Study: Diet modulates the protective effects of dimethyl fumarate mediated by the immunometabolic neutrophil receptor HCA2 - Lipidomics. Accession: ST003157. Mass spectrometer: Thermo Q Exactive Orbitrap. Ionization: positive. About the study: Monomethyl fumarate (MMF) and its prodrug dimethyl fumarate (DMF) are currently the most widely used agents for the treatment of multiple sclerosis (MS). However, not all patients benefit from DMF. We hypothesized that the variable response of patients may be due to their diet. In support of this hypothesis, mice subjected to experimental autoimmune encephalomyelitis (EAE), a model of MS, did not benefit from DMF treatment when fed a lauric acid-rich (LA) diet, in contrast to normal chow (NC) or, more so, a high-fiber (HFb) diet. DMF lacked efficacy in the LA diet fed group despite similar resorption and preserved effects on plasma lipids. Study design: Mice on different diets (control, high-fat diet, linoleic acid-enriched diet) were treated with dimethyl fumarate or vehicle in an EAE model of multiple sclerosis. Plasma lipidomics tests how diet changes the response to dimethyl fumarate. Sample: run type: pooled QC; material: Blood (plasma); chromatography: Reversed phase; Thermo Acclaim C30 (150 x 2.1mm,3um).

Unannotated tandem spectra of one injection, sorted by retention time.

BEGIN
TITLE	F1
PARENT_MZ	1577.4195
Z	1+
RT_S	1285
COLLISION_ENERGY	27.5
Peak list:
1026.1765: 48
653.2688: 40
606.5556: 44
605.5551: 100
577.5251: 47
566.3536: 52
172.5040: 24
172.0533: 30
170.6362: 30
156.3693: 27
138.6948: 25
END

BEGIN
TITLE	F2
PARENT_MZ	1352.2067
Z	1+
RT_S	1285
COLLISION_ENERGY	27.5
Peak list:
1190.1923: 29
980.6978: 27
766.0281: 27
711.1610: 27
691.6650: 28
369.3529: 100
360.7727: 24
219.2290: 24
135.1167: 45
112.9382: 23
END

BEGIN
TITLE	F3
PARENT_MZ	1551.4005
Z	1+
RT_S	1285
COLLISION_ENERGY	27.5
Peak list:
1450.2017: 51
1422.8984: 57
1176.7556: 48
605.5544: 100
579.5391: 65
576.7792: 60
463.7644: 40
188.8833: 33
158.0638: 26
129.7839: 24
129.4945: 25
126.8924: 24
END

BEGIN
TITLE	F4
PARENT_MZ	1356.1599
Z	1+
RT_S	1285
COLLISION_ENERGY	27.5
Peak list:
1014.9382: 96
885.2733: 82
695.5800: 94
376.0252: 77
289.3319: 76
236.9251: 83
136.8828: 73
113.1353: 100
104.9524: 71
END

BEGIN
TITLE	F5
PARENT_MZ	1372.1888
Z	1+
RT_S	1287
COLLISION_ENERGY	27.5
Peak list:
749.1537: 15
723.6042: 100
621.9231: 16
526.5028: 13
358.9832: 15
327.2286: 65
103.9489: 11
END

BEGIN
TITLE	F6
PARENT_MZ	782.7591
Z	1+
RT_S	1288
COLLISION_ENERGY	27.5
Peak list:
634.9270: 39
622.6934: 32
567.0469: 41
235.0253: 32
184.0740: 50
166.9918: 29
91.9495: 100
71.0859: 30
65.0310: 26
57.0707: 25
END

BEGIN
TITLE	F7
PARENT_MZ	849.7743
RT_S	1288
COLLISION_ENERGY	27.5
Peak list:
828.6755: 22
709.4492: 29
198.2229: 21
149.8925: 19
120.0928: 18
91.9505: 100
78.9229: 18
END

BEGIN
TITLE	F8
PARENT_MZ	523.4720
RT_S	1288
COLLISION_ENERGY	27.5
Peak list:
472.4062: 39
372.3203: 36
346.0099: 34
323.8504: 31
297.0160: 37
95.0858: 52
91.9518: 100
89.8765: 33
85.1016: 83
79.1140: 26
71.0857: 81
69.0502: 33
57.0703: 89
END

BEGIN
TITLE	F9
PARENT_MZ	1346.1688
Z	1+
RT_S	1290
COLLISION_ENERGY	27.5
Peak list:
829.3126: 4
697.5909: 100
696.5788: 6
671.5758: 31
395.1087: 4
370.3564: 5
369.3534: 5
329.2456: 49
324.9083: 4
303.2292: 15
184.2325: 4
161.1331: 4
END

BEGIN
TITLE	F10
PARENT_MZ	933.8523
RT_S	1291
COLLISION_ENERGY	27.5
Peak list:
914.7968: 33
782.0225: 30
636.5983: 33
634.5814: 46
633.5699: 50
604.5295: 29
511.0158: 28
495.2186: 34
483.7957: 27
331.2896: 27
308.9713: 28
266.2614: 33
111.1177: 25
109.1016: 44
99.0196: 26
97.1017: 35
95.0858: 38
91.9548: 84
91.9483: 100
87.9695: 33
81.0702: 35
END

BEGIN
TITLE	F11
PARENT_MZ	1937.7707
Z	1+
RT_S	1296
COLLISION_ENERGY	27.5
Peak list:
370.3561: 14
369.3527: 100
287.2734: 4
259.2425: 5
257.2279: 3
247.2432: 2
243.2113: 6
233.2281: 4
229.1971: 2
215.1807: 3
205.1963: 2
203.1803: 3
189.1647: 3
175.1483: 5
165.1642: 2
161.1330: 11
149.1329: 4
147.1172: 10
135.1171: 5
133.1012: 2
END

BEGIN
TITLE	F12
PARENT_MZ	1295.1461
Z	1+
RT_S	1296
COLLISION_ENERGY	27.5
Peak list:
698.5927: 29
697.5909: 27
672.5785: 100
671.5756: 99
370.3558: 6
369.3548: 11
330.2486: 8
329.2468: 30
304.2340: 17
303.2307: 64
236.7763: 5
118.9383: 4
95.9447: 5
91.9508: 29
END

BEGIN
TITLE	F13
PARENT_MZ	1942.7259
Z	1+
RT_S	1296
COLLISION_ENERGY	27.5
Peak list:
698.5923: 8
697.5914: 30
672.5804: 20
671.5762: 100
645.5622: 3
370.3585: 3
369.3539: 5
329.2459: 10
303.2649: 2
303.2303: 32
END

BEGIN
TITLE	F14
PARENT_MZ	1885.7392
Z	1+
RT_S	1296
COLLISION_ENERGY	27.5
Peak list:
1069.3108: 6
1051.0054: 5
517.1763: 5
418.9486: 5
370.3582: 12
369.3527: 100
325.8544: 4
289.0585: 4
239.7516: 3
233.2250: 6
233.0725: 4
201.9204: 4
189.5562: 4
189.1654: 3
180.0673: 3
175.1481: 5
161.1324: 8
147.1167: 9
135.1169: 3
END

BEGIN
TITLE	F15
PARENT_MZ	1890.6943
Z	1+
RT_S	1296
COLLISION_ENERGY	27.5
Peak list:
1541.8461: 11
819.0580: 9
697.5911: 19
672.5831: 22
671.5776: 100
659.4923: 8
645.5666: 12
592.5619: 8
540.7687: 9
523.6663: 9
505.0354: 10
448.4699: 8
369.3517: 7
329.2517: 8
320.7150: 8
314.6400: 7
303.2294: 34
297.2260: 6
264.4564: 6
226.7641: 6
193.6397: 6
192.6596: 5
188.0797: 6
148.2917: 5
END

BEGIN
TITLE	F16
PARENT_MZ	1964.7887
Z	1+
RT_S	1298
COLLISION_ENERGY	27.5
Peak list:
671.5764: 5
370.3563: 13
369.3524: 100
287.2742: 2
259.2424: 4
257.2267: 3
247.2422: 2
243.2106: 6
233.2272: 3
229.1958: 3
215.1802: 3
203.1800: 3
189.1638: 4
175.1482: 5
161.1326: 9
149.1324: 4
147.1171: 11
135.1172: 7
END

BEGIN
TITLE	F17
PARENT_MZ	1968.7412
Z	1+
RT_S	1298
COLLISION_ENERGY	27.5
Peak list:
698.5970: 3
697.5910: 16
672.5786: 28
671.5760: 100
370.3571: 4
369.3530: 5
329.2462: 5
304.2351: 3
303.2302: 32
END

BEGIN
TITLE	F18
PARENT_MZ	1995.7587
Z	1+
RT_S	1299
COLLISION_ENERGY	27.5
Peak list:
1037.2214: 4
698.5959: 25
697.7173: 5
697.5917: 100
696.5753: 5
672.5778: 19
671.5762: 86
478.6191: 3
370.3555: 7
369.3519: 7
330.2506: 4
329.2457: 37
303.2301: 27
147.7607: 2
147.1164: 3
142.2099: 2
END

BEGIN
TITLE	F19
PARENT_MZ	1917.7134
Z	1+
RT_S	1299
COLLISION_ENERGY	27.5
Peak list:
697.5923: 9
672.5783: 26
671.5760: 100
483.1682: 5
444.8489: 4
369.3500: 5
303.2303: 29
192.1867: 4
164.5021: 3
138.2823: 2
END

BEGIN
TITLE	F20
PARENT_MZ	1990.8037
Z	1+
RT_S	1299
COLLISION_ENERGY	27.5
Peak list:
1062.0310: 5
962.5970: 5
384.1239: 4
370.3570: 16
369.3526: 100
299.0613: 5
273.2572: 4
243.2118: 5
239.0966: 6
233.2280: 5
225.0426: 7
215.1799: 5
203.1780: 4
189.1645: 7
175.1483: 8
161.1327: 10
152.8194: 2
149.1322: 3
147.1166: 10
145.7316: 3
140.6161: 3
137.1328: 3
END

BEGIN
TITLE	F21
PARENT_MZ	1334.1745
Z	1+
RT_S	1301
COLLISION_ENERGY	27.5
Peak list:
1281.2209: 8
697.5897: 100
685.5905: 80
671.5767: 81
647.7310: 8
395.0322: 8
329.2463: 48
303.2304: 71
134.9954: 8
130.8495: 7
END

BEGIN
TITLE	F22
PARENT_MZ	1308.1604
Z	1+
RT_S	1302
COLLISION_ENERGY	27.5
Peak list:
697.5850: 23
685.5965: 11
671.5755: 100
659.5761: 11
583.6476: 8
387.0448: 7
329.2449: 16
303.2309: 54
147.1177: 8
123.0888: 6
91.9536: 26
END

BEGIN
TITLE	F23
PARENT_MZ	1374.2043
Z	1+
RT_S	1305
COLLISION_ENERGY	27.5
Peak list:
961.3329: 44
882.1011: 52
699.6040: 61
697.5887: 100
657.6741: 45
554.0801: 42
449.8304: 40
329.2449: 50
191.1216: 36
150.1720: 43
102.0030: 43
97.0546: 34
END

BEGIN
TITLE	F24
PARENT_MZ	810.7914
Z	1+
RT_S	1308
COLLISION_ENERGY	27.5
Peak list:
779.3719: 58
315.8781: 45
227.0532: 46
184.0740: 51
91.9543: 100
91.9484: 99
70.0288: 39
END

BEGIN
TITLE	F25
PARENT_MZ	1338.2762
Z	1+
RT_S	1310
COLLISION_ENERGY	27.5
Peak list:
681.6364: 4
680.7573: 2
680.6357: 100
679.6230: 3
372.3638: 2
371.3590: 6
370.3564: 10
369.3525: 11
312.2899: 52
311.2833: 3
162.1364: 2
161.1332: 5
149.1330: 2
147.1172: 4
135.1173: 4
109.1018: 3
95.0859: 3
END

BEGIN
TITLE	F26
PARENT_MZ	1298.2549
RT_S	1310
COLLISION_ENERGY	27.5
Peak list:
737.4739: 20
673.5917: 22
646.1169: 23
554.6119: 17
476.9643: 20
369.3529: 100
205.8357: 17
161.1327: 20
135.0839: 19
128.0567: 15
91.9500: 82
END

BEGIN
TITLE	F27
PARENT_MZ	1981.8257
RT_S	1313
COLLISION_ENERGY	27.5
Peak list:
680.6353: 45
679.6318: 7
674.6015: 4
673.5917: 100
372.3634: 4
371.3592: 24
370.3560: 70
369.3526: 99
312.2898: 13
305.2460: 33
287.2741: 4
259.2417: 5
257.2267: 6
244.2146: 4
243.2116: 6
233.2276: 5
229.1952: 4
215.1798: 4
203.1796: 4
201.1644: 3
189.1640: 4
176.1522: 4
175.1488: 7
162.1362: 5
161.1330: 15
149.1322: 5
148.1202: 4
147.1174: 13
END

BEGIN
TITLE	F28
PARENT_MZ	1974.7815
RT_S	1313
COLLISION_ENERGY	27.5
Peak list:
682.7555: 4
673.5909: 100
371.3593: 16
370.3551: 45
369.3522: 70
364.2809: 3
305.2461: 34
273.2558: 3
257.2275: 3
243.2122: 5
233.2290: 3
231.6583: 2
229.1948: 4
228.7662: 3
219.2108: 3
215.1790: 3
201.8919: 3
198.2875: 2
189.1640: 3
176.1525: 3
175.1489: 6
164.5226: 2
162.1372: 4
161.1639: 2
161.1327: 10
151.4947: 2
149.1332: 4
147.1167: 12
END

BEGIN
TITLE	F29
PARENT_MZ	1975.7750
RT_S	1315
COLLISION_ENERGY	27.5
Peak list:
674.5939: 27
673.5910: 100
617.4627: 3
598.0989: 3
454.6400: 3
371.3571: 3
370.3562: 9
369.3526: 43
306.2491: 3
305.2461: 42
259.2444: 2
243.2121: 3
225.1983: 2
189.1652: 3
161.1329: 4
147.1167: 6
END

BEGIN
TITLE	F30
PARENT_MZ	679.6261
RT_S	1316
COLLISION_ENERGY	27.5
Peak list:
679.6230: 42
500.0394: 17
372.3653: 24
370.3592: 23
338.9017: 21
311.2837: 58
204.8698: 17
125.9084: 17
122.1648: 17
91.9537: 100
91.9475: 30
72.0273: 18
END
